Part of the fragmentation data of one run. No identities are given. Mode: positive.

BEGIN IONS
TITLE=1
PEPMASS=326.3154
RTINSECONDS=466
308.298 100
309.283 63
95.091 37
135.121 26
83.092 24
93.075 24
109.106 19
121.106 19
97.106 18
79.060 15
107.090 13
81.077 12
69.075 11
310.285 10
END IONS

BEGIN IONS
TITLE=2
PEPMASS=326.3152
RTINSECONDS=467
308.297 100
309.282 57
95.091 42
109.106 33
135.120 31
121.107 27
93.076 26
83.091 25
81.076 25
107.090 23
149.137 17
97.106 17
62.068 16
79.060 15
END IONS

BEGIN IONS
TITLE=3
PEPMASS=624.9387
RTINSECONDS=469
622.030 100
117.097 19
175.137 18
623.032 13
103.044 11
233.177 9
205.111 8
419.229 7
477.269 7
621.413 7
99.085 7
540.002 7
593.349 7
361.186 7
END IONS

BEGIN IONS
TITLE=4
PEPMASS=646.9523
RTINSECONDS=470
335.260 100
331.225 92
175.136 60
471.384 56
117.096 54
332.228 53
643.428 47
643.930 25
233.174 25
115.082 25
336.266 22
645.424 22
99.086 19
163.099 18
END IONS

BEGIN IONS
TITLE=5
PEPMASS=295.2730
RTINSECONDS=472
95.090 100
109.106 66
133.106 59
81.076 55
147.121 51
119.091 48
83.091 42
161.137 39
105.075 36
107.091 35
97.107 33
93.075 32
245.231 29
121.106 28
END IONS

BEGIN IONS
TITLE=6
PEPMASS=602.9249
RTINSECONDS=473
117.097 100
175.135 88
103.045 76
599.400 73
265.049 64
233.178 58
599.911 56
81.037 52
131.075 44
389.245 43
214.051 41
601.373 41
585.447 39
165.093 38
END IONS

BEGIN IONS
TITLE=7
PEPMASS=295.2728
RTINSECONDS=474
95.091 100
109.106 64
81.076 64
119.090 54
133.106 53
105.074 43
107.091 42
147.121 42
121.106 33
93.075 30
69.076 28
123.123 26
149.137 26
91.059 26
END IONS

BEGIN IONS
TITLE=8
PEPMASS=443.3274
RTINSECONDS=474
151.080 100
191.110 28
149.101 16
205.126 16
152.084 14
165.096 9
192.114 7
123.122 6
109.105 6
136.080 5
206.128 5
189.094 5
123.085 5
95.091 5
END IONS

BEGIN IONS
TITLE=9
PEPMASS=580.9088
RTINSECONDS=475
117.060 100
554.374 76
339.288 71
117.096 71
175.137 69
447.260 69
389.215 66
145.088 58
563.343 53
131.076 52
577.389 51
157.128 49
505.299 49
554.875 48
END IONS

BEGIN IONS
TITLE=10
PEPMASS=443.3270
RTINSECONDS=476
151.079 100
191.111 38
205.126 25
152.084 13
177.096 11
149.098 8
123.120 7
165.095 7
206.132 5
109.106 5
237.188 5
123.084 4
192.114 4
137.137 4
END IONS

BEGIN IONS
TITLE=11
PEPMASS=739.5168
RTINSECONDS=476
263.141 100
459.359 92
86.102 63
120.085 55
116.075 50
737.484 43
737.988 36
460.362 31
233.169 22
346.277 21
477.370 19
364.287 15
264.145 15
117.095 13
END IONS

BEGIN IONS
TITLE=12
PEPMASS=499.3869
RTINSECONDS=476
497.361 100
155.015 60
497.330 59
347.172 21
347.254 18
98.990 16
497.286 15
469.369 14
219.142 13
496.347 12
END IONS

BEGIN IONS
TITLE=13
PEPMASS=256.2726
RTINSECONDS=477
88.081 100
102.096 97
116.112 41
130.127 30
144.143 20
74.064 15
186.187 13
100.080 12
97.106 11
END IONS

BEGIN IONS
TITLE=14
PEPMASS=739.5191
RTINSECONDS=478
737.486 100
737.991 73
459.359 29
263.142 26
120.087 15
116.075 15
86.102 13
117.094 11
175.138 9
233.171 9
364.286 8
460.366 7
157.126 6
346.272 5
END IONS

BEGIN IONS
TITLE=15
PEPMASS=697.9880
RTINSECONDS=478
117.095 100
175.137 83
694.465 55
99.085 36
695.504 33
157.109 30
186.128 29
157.127 28
695.466 28
694.964 25
103.043 25
233.177 24
507.274 21
313.204 20
END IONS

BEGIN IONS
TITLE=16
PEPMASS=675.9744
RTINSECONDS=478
175.137 100
117.095 100
87.049 48
157.126 44
233.178 40
133.089 35
672.448 28
99.086 26
637.373 25
131.074 24
673.414 24
331.221 24
505.339 20
191.094 19
END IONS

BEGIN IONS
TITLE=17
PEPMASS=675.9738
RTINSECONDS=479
117.096 100
175.136 78
103.044 39
99.086 30
233.178 26
405.214 24
672.452 23
157.125 22
521.294 21
637.377 20
108.091 19
463.251 19
137.110 19
371.247 16
END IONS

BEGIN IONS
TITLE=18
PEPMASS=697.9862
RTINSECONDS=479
175.137 100
117.095 88
694.464 65
157.126 32
115.079 31
681.407 30
233.179 28
694.967 27
186.130 27
389.253 26
99.085 24
103.044 23
507.285 21
695.500 21
END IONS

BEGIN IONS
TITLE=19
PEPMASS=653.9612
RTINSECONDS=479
117.096 100
175.138 47
233.180 23
108.091 21
103.046 20
535.306 18
87.048 18
157.126 17
447.287 16
99.087 15
131.074 15
593.345 14
477.270 13
651.398 13
END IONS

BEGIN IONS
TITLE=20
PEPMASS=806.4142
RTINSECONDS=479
796.988 100
797.490 74
797.995 38
244.137 32
468.188 27
117.096 23
803.530 23
262.147 22
410.151 21
175.136 18
186.130 17
645.318 17
798.481 17
352.104 17
END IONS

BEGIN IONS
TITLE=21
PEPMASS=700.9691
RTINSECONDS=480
117.096 100
175.138 88
233.179 42
565.323 32
87.050 30
157.128 30
133.089 29
103.044 25
313.200 25
681.401 24
371.246 21
447.302 21
157.108 21
671.439 21
END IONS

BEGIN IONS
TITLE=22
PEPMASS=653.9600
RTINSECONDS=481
117.096 100
175.137 100
233.178 50
103.045 47
99.086 40
108.091 36
186.129 32
651.392 31
389.257 30
627.422 29
115.080 28
477.269 27
205.110 27
535.309 26
END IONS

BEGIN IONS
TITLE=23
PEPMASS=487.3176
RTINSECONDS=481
197.085 100
198.089 13
484.382 13
109.106 8
235.100 8
107.089 8
203.115 7
95.091 6
231.108 6
263.131 6
179.076 6
205.091 6
163.150 5
125.100 5
END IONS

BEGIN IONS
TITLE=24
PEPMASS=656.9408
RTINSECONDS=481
117.096 100
175.137 72
233.177 42
477.268 42
651.390 38
419.229 37
103.042 35
535.311 33
313.202 32
389.255 31
593.353 28
157.108 27
371.242 27
447.296 26
END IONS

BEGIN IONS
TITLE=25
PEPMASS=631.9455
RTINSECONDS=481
117.096 100
175.136 64
133.090 41
233.180 40
103.043 36
491.281 32
87.049 31
433.243 31
157.126 29
115.081 25
375.201 25
389.252 24
607.355 23
291.219 21
END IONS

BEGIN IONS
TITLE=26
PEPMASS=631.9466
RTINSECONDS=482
117.095 100
175.137 60
103.044 47
233.178 41
87.049 40
161.087 36
491.286 31
157.127 30
433.243 25
607.365 21
99.088 20
605.912 20
628.426 18
115.079 18
END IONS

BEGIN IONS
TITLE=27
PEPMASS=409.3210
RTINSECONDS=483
151.079 100
191.112 31
152.083 14
203.183 10
205.127 9
147.121 7
133.107 7
192.113 7
107.090 6
113.005 6
95.091 6
145.107 5
189.168 5
105.074 5
END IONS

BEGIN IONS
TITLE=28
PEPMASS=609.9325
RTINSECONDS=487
117.095 100
175.139 61
583.393 60
117.058 53
447.257 52
233.176 43
505.301 39
563.344 38
389.251 37
157.108 35
157.126 34
99.087 34
607.413 30
389.214 26
END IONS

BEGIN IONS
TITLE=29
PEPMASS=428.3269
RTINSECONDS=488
120.086 100
166.091 54
165.094 19
121.090 15
151.080 13
149.138 8
191.112 8
167.094 8
149.101 7
103.059 6
163.082 5
161.135 5
177.095 4
215.182 4
END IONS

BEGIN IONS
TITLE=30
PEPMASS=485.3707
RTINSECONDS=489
321.280 100
483.381 31
483.348 22
322.284 18
482.368 13
482.259 5
114.060 3
319.262 2
483.277 2
187.076 2
END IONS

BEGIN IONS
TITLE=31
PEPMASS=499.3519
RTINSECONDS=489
497.330 100
497.355 99
481.331 58
497.273 46
155.015 30
321.281 20
497.234 19
END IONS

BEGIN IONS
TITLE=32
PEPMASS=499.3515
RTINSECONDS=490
497.362 100
497.322 32
481.327 19
497.282 15
372.217 12
437.343 11
117.092 10
END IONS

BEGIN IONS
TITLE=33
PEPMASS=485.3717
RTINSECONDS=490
483.382 100
321.280 20
482.375 13
399.328 5
483.269 4
482.264 3
322.280 3
400.328 2
END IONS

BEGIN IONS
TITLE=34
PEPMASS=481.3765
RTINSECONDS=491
479.314 100
321.280 36
165.096 22
478.303 9
451.359 8
400.328 7
331.262 6
395.299 6
166.100 5
399.324 5
315.236 5
133.106 5
465.362 4
463.367 4
END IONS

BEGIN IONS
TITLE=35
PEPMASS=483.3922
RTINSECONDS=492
481.367 100
481.258 17
399.326 11
321.280 10
480.316 6
451.355 4
453.369 3
465.374 3
466.377 3
331.262 2
395.303 2
176.123 2
400.328 2
END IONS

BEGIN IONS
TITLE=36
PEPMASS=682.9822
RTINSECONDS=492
117.096 100
175.137 65
157.127 34
233.177 32
651.390 31
419.226 30
477.269 26
103.044 25
389.256 25
115.080 25
593.354 25
361.184 24
205.112 24
99.085 24
END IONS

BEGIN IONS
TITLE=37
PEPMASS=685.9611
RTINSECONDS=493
117.096 100
175.137 74
389.253 65
651.393 63
361.186 45
477.266 43
233.180 43
593.350 42
447.295 41
419.227 40
313.202 40
535.313 39
157.126 35
331.215 33
END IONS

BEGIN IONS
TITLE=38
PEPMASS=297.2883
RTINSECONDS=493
135.121 100
121.106 91
95.091 70
83.091 64
149.137 59
107.090 52
93.075 52
109.107 45
81.076 40
97.107 38
97.071 32
247.246 28
163.153 27
111.086 27
END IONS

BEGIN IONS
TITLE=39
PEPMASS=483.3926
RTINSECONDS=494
481.367 100
321.281 21
453.371 12
481.260 7
454.374 6
399.329 6
187.040 6
480.323 5
322.285 4
331.271 4
END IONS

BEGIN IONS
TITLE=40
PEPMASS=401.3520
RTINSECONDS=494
109.070 100
97.070 57
383.332 26
299.240 18
123.086 17
135.121 10
161.137 9
109.106 9
177.133 8
133.106 8
159.121 8
384.337 8
110.073 8
121.106 8
END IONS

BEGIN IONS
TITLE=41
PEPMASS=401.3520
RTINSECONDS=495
109.070 100
97.070 64
383.334 21
123.086 17
299.241 15
159.121 10
121.106 10
135.122 10
147.121 10
149.137 9
177.132 9
109.106 9
95.091 9
110.073 8
END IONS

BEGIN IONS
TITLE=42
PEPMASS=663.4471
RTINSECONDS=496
661.466 100
117.096 91
175.138 70
447.294 32
233.176 32
375.204 31
331.208 31
660.448 29
607.372 27
433.245 26
103.045 26
549.326 25
157.125 23
608.374 22
END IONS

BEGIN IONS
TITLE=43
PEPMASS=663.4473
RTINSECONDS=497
661.461 100
175.138 87
117.096 70
157.125 46
607.378 40
233.179 35
549.318 35
255.158 34
660.451 31
131.075 29
103.044 26
389.250 25
447.290 24
87.051 22
END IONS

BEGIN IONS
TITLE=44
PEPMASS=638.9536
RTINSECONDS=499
117.096 100
175.136 65
157.127 52
612.419 48
447.263 40
621.383 38
389.217 36
389.257 35
505.302 33
87.051 31
117.060 30
563.338 30
108.092 29
233.176 29
END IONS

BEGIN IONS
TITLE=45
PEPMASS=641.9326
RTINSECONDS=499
117.096 100
175.138 85
447.257 55
612.418 48
621.391 44
233.180 41
389.248 33
447.290 31
157.128 29
313.201 29
505.304 28
157.109 27
612.916 25
563.350 23
END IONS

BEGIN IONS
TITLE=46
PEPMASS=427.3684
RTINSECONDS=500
165.095 100
149.100 21
205.125 15
166.097 12
191.108 11
247.100 7
203.110 6
163.117 6
159.123 6
177.097 6
177.133 5
217.126 4
95.090 4
161.135 3
END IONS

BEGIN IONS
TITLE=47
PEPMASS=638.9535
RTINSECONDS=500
117.096 100
581.246 81
175.137 73
635.429 69
563.343 65
612.420 62
612.914 50
505.299 49
389.256 48
637.303 47
233.178 44
389.220 43
157.130 42
331.210 40
END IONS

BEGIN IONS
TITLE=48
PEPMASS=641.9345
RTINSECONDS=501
117.095 100
175.136 98
233.181 69
563.340 60
505.299 55
389.256 49
389.217 49
612.412 43
621.381 39
447.258 38
117.060 34
371.244 31
157.107 28
313.199 27
END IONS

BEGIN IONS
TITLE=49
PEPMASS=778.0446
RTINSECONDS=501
117.095 100
774.519 96
175.137 76
233.178 41
157.127 38
775.019 33
99.087 33
774.027 28
115.081 28
108.090 23
157.109 23
667.384 21
389.254 20
609.351 19
END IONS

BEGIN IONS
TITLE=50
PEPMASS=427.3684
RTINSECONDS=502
165.095 100
166.100 17
205.126 16
191.110 16
177.095 16
149.100 10
163.117 9
189.132 6
203.109 5
175.115 5
137.099 5
69.076 5
159.121 4
109.104 4
END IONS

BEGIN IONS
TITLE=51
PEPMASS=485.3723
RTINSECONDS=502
483.381 100
482.374 11
END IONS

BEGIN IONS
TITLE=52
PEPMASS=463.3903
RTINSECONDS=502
165.095 100
205.125 18
427.358 16
191.111 14
177.095 11
166.100 10
203.110 10
149.101 8
163.115 7
428.364 7
219.142 6
231.143 5
175.117 4
189.094 4
END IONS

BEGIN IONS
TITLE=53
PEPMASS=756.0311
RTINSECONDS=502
117.096 100
175.137 69
752.504 49
157.127 43
233.179 37
753.001 31
186.129 30
99.086 28
108.091 26
389.254 22
103.043 22
739.441 21
681.409 18
753.517 17
END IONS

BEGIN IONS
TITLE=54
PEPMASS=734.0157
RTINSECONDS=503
117.096 100
175.137 86
233.178 48
157.127 38
447.296 35
186.129 31
99.086 31
115.080 30
103.044 28
579.341 28
87.050 24
637.375 24
389.248 23
521.295 23
END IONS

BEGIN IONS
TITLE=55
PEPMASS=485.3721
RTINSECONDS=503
483.382 100
482.373 21
483.312 19
END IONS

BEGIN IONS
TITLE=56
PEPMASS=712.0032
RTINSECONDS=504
117.096 100
175.137 66
233.179 50
157.126 33
103.044 32
535.311 28
389.252 27
593.354 26
709.439 24
157.109 22
447.296 22
99.086 21
651.389 19
108.090 19
END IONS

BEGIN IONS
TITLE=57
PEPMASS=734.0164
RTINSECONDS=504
175.137 100
117.096 94
233.179 47
389.254 40
157.126 32
157.109 31
99.085 31
695.424 30
447.296 29
306.282 27
730.488 24
87.049 23
579.334 21
103.043 20
END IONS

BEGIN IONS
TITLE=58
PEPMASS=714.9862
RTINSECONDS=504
117.096 100
175.138 54
103.045 49
99.086 37
477.268 37
535.311 37
709.437 37
593.353 36
389.254 35
157.127 35
233.178 35
419.227 29
447.294 27
186.128 26
END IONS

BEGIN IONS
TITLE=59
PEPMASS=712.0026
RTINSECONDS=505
117.096 100
175.137 90
103.044 43
157.128 43
233.179 37
389.253 34
108.092 32
115.081 30
535.310 28
709.437 26
651.394 26
593.349 24
313.198 24
147.070 23
END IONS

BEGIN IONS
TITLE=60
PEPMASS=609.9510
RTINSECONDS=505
117.095 100
175.137 80
447.295 75
505.336 65
389.254 61
563.381 53
157.126 44
313.203 40
233.179 38
331.207 24
255.160 23
157.112 22
448.295 22
390.261 21
END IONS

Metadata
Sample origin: Mus musculus
Instrument: impact
Study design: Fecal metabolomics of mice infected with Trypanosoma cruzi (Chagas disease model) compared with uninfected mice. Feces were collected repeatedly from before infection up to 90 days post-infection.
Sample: method: LC-MS C18 positive ESI, maXis Impact; infection phase: post; material: feces; extract: 50% methanol; health: Chagas disease (infected); treatment: Trypanosoma cruzi infection (CL+Luc); time: day 64 post-infection; latitude and longitude as deposited: 32.84 N, 117.26 W
Keywords: Chagas, fecal, Trypanosoma cruzi
MassIVE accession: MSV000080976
